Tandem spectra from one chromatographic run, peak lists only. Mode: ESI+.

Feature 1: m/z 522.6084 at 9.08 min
187.926:60 252.877:56 270.314:100 367.033:51 379.279:59 388.849:48 391.195:60 426.197:64 455.272:55 485.796:53 503.312:67 505.296:74 518.450:55 519.334:53 520.319:82

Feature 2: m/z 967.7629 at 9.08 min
186.942:5 203.901:6 216.923:4 220.933:5 226.953:11 275.793:5 296.830:5 298.966:5 313.168:5 334.322:5 411.202:5 495.366:100 496.371:41 497.369:9 512.009:4 522.586:4 609.773:5 644.770:5 656.103:5 664.847:5 693.890:5 696.849:5 830.080:6 839.607:5 921.060:5

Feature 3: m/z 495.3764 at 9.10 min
107.088:30 117.094:21 129.882:20 158.964:33 185.043:20 187.084:29 213.147:19 220.936:23 226.949:100 254.300:19 265.142:27 265.961:27 270.309:22 274.799:22 288.916:19 294.951:21 362.920:51 379.795:24 404.871:19 412.170:19 424.901:20 433.238:19 455.132:25 461.141:26 463.276:25 463.773:19 471.761:26 476.292:22 479.760:22 489.735:20 492.303:23 492.443:24 492.538:23 492.800:19 492.853:23 493.775:23

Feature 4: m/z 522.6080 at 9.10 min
146.984:44 180.050:52 185.902:47 211.972:40 227.167:55 227.191:39 232.898:61 248.991:57 270.253:48 270.317:100 271.160:42 271.317:80 303.057:43 381.293:47 388.853:30 451.298:36 462.056:45 465.356:36 474.310:41 479.071:53 483.423:59 485.302:43 504.308:41 508.001:58 518.350:39 519.965:39 520.010:51 520.155:45 520.323:39 520.587:78

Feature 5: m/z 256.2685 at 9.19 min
88.929:75 141.015:85 192.921:98 196.204:84 205.037:85 215.928:100 220.233:85 231.928:100 235.899:80 238.102:67 254.180:95

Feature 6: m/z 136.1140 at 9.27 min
106.065:7 107.070:7 115.964:7 117.962:7 120.079:7 121.086:44 134.069:6 136.112:100

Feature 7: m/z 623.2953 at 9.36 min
221.082:14 239.153:18 275.722:13 290.177:14 381.303:13 416.190:13 421.239:13 434.247:12 444.235:24 463.197:14 464.234:12 476.217:13 477.238:12 485.225:17 487.775:13 490.231:12 499.206:18 501.222:16 503.202:13 504.239:15 517.221:16 518.221:13 519.241:12 529.265:16 533.264:12 535.262:18 545.250:100 546.259:28 562.265:12 564.262:19 564.330:14 573.250:44 574.245:29 587.373:13 605.279:29 606.275:16

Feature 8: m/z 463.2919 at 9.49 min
177.057:49 212.068:34 289.722:32 294.941:43 297.081:46 317.189:33 327.939:45 339.168:39 339.960:39 343.292:55 387.223:34 393.209:74 397.185:41 397.341:44 421.250:35 445.711:40 461.239:35 461.346:36 463.291:100

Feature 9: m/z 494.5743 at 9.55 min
44.915:41 87.009:28 142.132:33 144.967:34 158.959:29 226.951:100 242.249:30 259.032:40 270.323:44 288.926:25 294.931:35 310.843:30 316.163:46 374.853:28 381.271:33 382.839:35 393.194:29 411.195:28 423.344:31 423.929:30 425.143:31 435.313:31 440.288:30 447.768:32 455.318:43 457.250:41 463.263:36 481.266:34 483.827:36 491.295:44 492.304:40 492.418:37 492.545:81

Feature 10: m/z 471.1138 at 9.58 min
116.050:16 117.052:13 123.113:13 129.149:19 135.005:19 155.142:13 172.114:100 173.119:16 195.127:12 203.061:15 208.074:18 226.953:15 229.109:19 265.958:30 268.311:15 268.960:19 270.971:12 283.172:15 288.035:16 317.204:12 321.196:13 327.701:17 333.948:12 343.134:13 344.787:14 357.799:12 397.165:13 400.822:14 403.268:14 405.845:18 413.227:12 440.284:13 467.527:14 468.303:14 468.534:18 469.295:37

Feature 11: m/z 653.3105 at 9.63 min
200.951:20 226.951:62 311.291:19 333.954:20 346.929:26 361.897:21 379.942:24 388.849:19 422.241:24 423.246:31 430.942:26 433.234:22 434.195:20 436.258:20 450.276:21 466.231:42 467.233:25 475.250:22 487.215:20 491.198:25 492.186:26 503.235:28 505.215:34 506.235:21 518.192:20 521.245:20 547.285:22 549.284:46 550.207:26 551.275:27 566.287:100 567.289:41 575.255:40 620.894:20 636.275:21 651.462:22

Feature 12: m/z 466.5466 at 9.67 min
129.990:44 158.964:39 174.081:36 197.978:30 226.955:38 242.206:34 265.957:86 268.795:32 270.314:38 301.996:36 334.811:34 347.253:42 367.657:45 394.921:35 398.230:30 403.316:38 423.323:24 424.327:37 431.274:41 447.297:41 451.528:31 463.270:100 463.301:82 463.777:51 464.301:98 464.361:41 464.472:23 464.697:41

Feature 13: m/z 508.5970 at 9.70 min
129.990:57 215.085:57 226.951:97 265.963:62 270.314:50 282.310:62 306.892:82 357.302:68 371.102:62 374.879:54 406.748:59 438.215:57 439.163:55 440.091:64 449.800:58 451.510:49 459.200:68 467.544:55 471.111:100 472.237:61 490.516:49 505.413:55 505.762:68 506.330:54 506.570:51 506.760:49

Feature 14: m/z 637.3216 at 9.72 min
158.964:20 226.948:45 362.926:15 421.232:14 422.241:14 430.910:31 459.211:23 473.228:16 476.210:13 486.204:23 487.219:13 488.244:15 498.898:18 503.240:28 514.251:14 517.218:15 517.265:14 531.235:13 545.257:31 546.258:17 549.285:19 550.300:13 559.269:100 560.272:44 561.268:14 564.267:15 565.277:14 573.245:17 578.291:14 587.257:45 589.263:17 591.286:26 619.291:66 620.293:41 621.314:14 635.467:15

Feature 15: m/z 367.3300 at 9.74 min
129.987:47 162.997:56 243.049:47 300.968:71 320.141:44 320.867:42 324.897:52 365.098:48 365.164:74 365.192:100 365.232:48 365.274:42

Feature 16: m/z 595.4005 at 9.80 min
132.981:57 184.887:100 226.949:56 232.127:48 258.253:48 259.028:48 294.992:48 313.299:51 319.133:53 340.366:71 347.166:59 388.860:52 405.174:56 430.917:47 464.522:48 481.787:63 498.896:52 509.261:47 525.289:45 526.304:88 528.849:49 530.960:55 556.506:59 564.307:57 591.841:32 593.315:48 593.369:59

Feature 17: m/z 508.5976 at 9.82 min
133.082:46 139.119:48 226.944:100 301.151:54 306.901:47 329.002:41 347.177:47 374.215:45 414.277:52 437.259:47 442.865:41 452.240:61 453.790:58 465.277:53 467.817:44 471.108:58 499.340:45 506.032:41 506.113:42

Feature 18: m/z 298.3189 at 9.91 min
165.013:75 196.998:76 214.213:73 227.960:90 229.260:100 243.121:92 256.167:96 256.257:75 257.242:76 283.189:78 283.256:96

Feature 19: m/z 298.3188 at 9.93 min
97.107:51 120.951:47 158.966:56 184.889:66 189.192:54 232.975:44 244.118:52 252.888:54 283.176:80 296.146:100 296.297:56

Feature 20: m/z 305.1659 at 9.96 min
90.978:51 167.034:83 181.815:100 201.020:74 238.904:60 251.176:74 260.244:60 289.222:63 299.894:68 301.118:69 303.100:85 303.136:61

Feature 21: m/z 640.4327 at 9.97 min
197.973:64 230.929:50 262.925:68 283.273:49 287.141:67 298.073:68 306.125:56 311.317:64 320.865:68 338.308:78 359.008:69 387.243:61 434.835:64 460.416:58 485.877:51 515.890:67 546.094:50 569.295:100 569.311:58 575.364:64 591.274:57 600.371:63 630.781:54 637.289:79 637.386:36 638.400:47

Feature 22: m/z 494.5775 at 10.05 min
184.026:16 205.061:17 216.916:20 226.949:100 238.915:18 243.942:19 247.091:21 270.318:20 284.293:22 288.918:19 290.917:22 294.932:20 311.199:16 320.852:19 336.997:22 345.136:17 362.924:34 381.792:16 410.204:20 413.507:19 451.297:24 455.312:11 456.314:19 463.266:25 471.789:18 491.205:19 491.298:20 492.172:17 492.251:16 492.299:29 492.553:31

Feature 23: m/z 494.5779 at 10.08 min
158.962:20 161.129:14 226.950:100 231.082:12 243.250:13 251.143:15 271.284:12 284.992:18 288.915:15 290.189:13 330.838:14 359.897:14 362.927:24 411.165:15 422.196:12 450.284:12 453.787:15 455.316:12 455.373:13 456.325:14 460.282:14 463.285:20 464.270:18 466.330:14 471.224:14 472.988:12 491.302:20 491.983:12 492.182:29 492.214:17 492.268:13 492.305:15 492.553:27 492.800:13

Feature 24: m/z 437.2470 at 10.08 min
159.969:81 184.887:90 232.992:90 239.965:100 253.872:85 320.864:100 434.296:60 434.464:73 435.236:85

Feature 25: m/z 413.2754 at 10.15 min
109.098:47 175.957:36 231.173:45 245.057:46 268.268:48 268.297:54 301.140:100 345.148:59 379.318:43 396.217:47 410.246:39 410.329:35 410.474:40 411.229:47 411.339:36 411.450:41

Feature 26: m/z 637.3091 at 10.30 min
158.964:1 226.951:10 362.926:5 363.932:1 421.219:1 430.913:4 435.217:3 450.243:1 451.250:1 463.209:3 464.217:3 477.223:5 478.232:4 479.241:2 489.228:2 498.897:1 503.244:3 505.254:2 549.251:2 549.291:1 559.260:1 561.281:4 562.286:1 563.266:3 564.271:3 565.275:3 569.310:1 577.275:1 578.287:23 579.289:10 580.297:3 593.307:1 594.310:1 619.289:2 620.297:1 637.301:100

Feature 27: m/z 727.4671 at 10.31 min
156.986:9 184.886:8 226.949:23 247.167:8 252.875:9 285.124:9 303.140:8 308.950:9 319.226:9 320.865:7 336.934:9 337.199:8 347.167:9 398.296:8 427.295:10 446.884:9 453.852:10 459.226:8 464.297:9 514.238:8 522.610:9 524.824:9 531.271:10 538.214:7 544.864:11 547.990:8 592.810:9 600.461:10 645.314:11 651.882:9 657.365:7 658.375:9 671.604:8 686.441:13 723.509:8 727.460:100

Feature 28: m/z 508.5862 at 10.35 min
127.033:2 174.024:2 178.994:2 192.912:2 226.951:3 243.939:2 265.962:2 270.302:2 287.106:2 287.170:2 288.940:2 306.892:4 336.797:2 347.779:2 373.159:2 380.917:2 381.341:2 421.221:2 427.281:3 438.233:4 439.239:2 440.818:2 441.309:2 442.293:3 442.873:2 453.784:2 498.721:2 499.864:2 505.326:4 505.570:2 506.317:2 506.549:2 506.576:4 508.580:100

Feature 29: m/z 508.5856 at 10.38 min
113.060:2 135.006:2 157.155:2 175.131:2 182.894:2 184.891:3 226.948:7 227.119:2 243.126:2 254.138:2 256.302:3 306.887:3 309.122:2 311.298:2 318.786:2 331.665:3 362.925:2 371.167:2 374.163:2 407.274:2 419.251:2 419.349:2 421.231:2 427.288:2 443.312:2 445.372:2 453.794:2 461.220:2 465.336:2 467.795:2 469.341:2 469.785:2 505.286:2 506.291:2 506.529:2 508.580:100

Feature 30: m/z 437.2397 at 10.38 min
184.889:7 185.885:8 252.877:7 290.183:8 298.323:8 304.980:7 393.376:7 394.308:7 417.664:7 434.288:12 435.166:7 435.208:13 437.236:100

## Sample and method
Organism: Cyanobacteria
MS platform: maXis
Preparation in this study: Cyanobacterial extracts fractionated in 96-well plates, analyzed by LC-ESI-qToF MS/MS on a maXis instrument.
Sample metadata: method: LC-ESI-qToF MS/MS, maXis
Data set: Cyanobacteria
